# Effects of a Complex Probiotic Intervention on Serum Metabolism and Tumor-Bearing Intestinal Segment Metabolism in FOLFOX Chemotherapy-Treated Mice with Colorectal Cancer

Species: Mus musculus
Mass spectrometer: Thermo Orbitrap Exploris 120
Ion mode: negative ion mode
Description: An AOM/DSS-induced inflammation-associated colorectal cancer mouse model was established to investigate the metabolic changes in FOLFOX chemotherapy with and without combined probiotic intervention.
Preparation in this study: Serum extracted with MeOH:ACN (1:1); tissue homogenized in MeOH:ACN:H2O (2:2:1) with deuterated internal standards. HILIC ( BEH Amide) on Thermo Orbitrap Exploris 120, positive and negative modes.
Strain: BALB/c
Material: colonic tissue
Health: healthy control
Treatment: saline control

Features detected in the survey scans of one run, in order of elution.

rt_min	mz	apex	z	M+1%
3.73	883.238	1.3e5	-	-
3.74	859.212	1.8e6	-	-
3.74	881.194	1.8e6	-	-
3.74	644.158	1.8e6	-	-
3.74	688.121	1.7e6	1	20
3.74	315.022	1.4e6	-	-
3.74	361.100	1.3e6	-	-
3.74	102.056	1.3e6	-	-
3.74	151.056	1.2e6	-	-
3.74	903.176	1.2e6	-	-
3.74	135.980	9.6e5	-	-
3.74	261.072	8.8e5	-	-
3.74	467.058	8.2e5	1	36
3.74	367.114	7.9e5	-	-
3.74	305.043	6.2e5	-	-
3.74	107.066	6.1e5	-	-
3.74	152.995	5.3e5	-	-
3.74	925.158	4.8e5	-	-
3.74	78.958	4.0e5	-	-
3.74	682.113	3.9e5	-	-
3.74	215.045	3.8e5	-	-
3.74	226.995	3.6e5	-	-
3.74	297.011	2.7e5	-	-
3.74	147.042	2.5e5	-	-
3.74	78.960	2.3e5	-	-
3.74	336.049	2.1e5	-	-
3.74	320.054	2.1e5	-	-
3.74	140.011	1.6e5	-	-
3.74	417.321	1.3e5	-	-
3.75	128.035	1.7e6	1	6
3.75	620.119	1.4e6	1	16
3.75	285.012	1.1e6	-	-
3.75	134.049	9.0e5	-	-
3.75	626.133	8.4e5	-	-
3.75	399.056	5.6e5	-	-
3.75	642.103	5.0e5	-	-
3.75	558.131	4.9e5	-	-
3.75	327.058	4.2e5	-	-
3.75	857.155	4.2e5	-	-
3.75	552.117	4.0e5	-	-
3.75	319.042	3.9e5	-	-
3.75	536.062	3.8e5	-	-
3.75	704.095	3.7e5	1	30
3.75	636.093	3.5e5	-	-
3.75	556.162	3.1e5	-	-
3.75	281.017	3.0e5	-	-
3.75	151.062	3.0e5	-	-
3.75	243.061	2.8e5	-	-
3.75	154.063	2.6e5	-	-
3.75	313.972	2.6e5	-	-
3.75	519.114	2.6e5	-	-
3.75	795.166	2.3e5	-	-
3.75	125.899	2.2e5	-	-
3.75	245.970	2.2e5	-	-
3.75	879.140	1.9e5	-	-
3.75	283.033	1.8e5	-	-
3.75	328.006	1.7e5	-	-
3.75	404.088	1.6e5	-	-
3.75	789.151	1.4e5	-	-
3.77	405.064	1.5e6	1	13
3.77	168.027	1.4e6	1	6
3.77	299.025	1.3e6	-	-
3.77	304.060	9.8e5	1	11
3.77	411.078	8.6e5	-	-
3.77	327.107	7.9e5	-	-
3.77	343.075	7.2e5	-	-
3.77	337.061	6.6e5	-	-
3.77	160.024	6.3e5	-	-
3.77	574.100	5.4e5	-	-
3.77	580.113	5.2e5	-	-
3.77	316.043	4.5e5	-	-
3.77	234.062	3.3e5	-	-
3.77	305.134	3.1e5	-	-
3.77	421.038	2.8e5	-	-
3.77	349.089	2.5e5	-	-
3.77	596.084	2.4e5	-	-
3.77	811.136	2.2e5	-	-
3.77	648.115	2.1e5	-	-
3.77	328.235	1.8e5	-	-
3.77	427.051	1.8e5	-	-
3.77	817.149	1.8e5	-	-
3.77	549.061	1.8e5	-	-
3.77	353.036	1.7e5	-	-
3.77	195.017	1.6e5	-	-
3.77	590.072	1.4e5	-	-
3.78	231.022	1.7e6	1	5
3.78	241.011	1.5e6	-	-
3.78	237.036	1.1e6	-	-
3.78	250.030	9.0e5	1	8
3.78	378.053	6.8e5	-	-
3.78	256.044	6.2e5	-	-
3.78	228.048	5.1e5	-	-
3.78	266.004	3.2e5	-	-
3.78	359.043	3.1e5	-	-
3.78	365.057	3.0e5	-	-
3.78	299.016	2.6e5	-	-
3.78	487.067	2.5e5	-	-
3.78	272.017	2.0e5	-	-
3.78	460.057	1.8e5	-	-
3.78	534.093	1.5e5	-	-
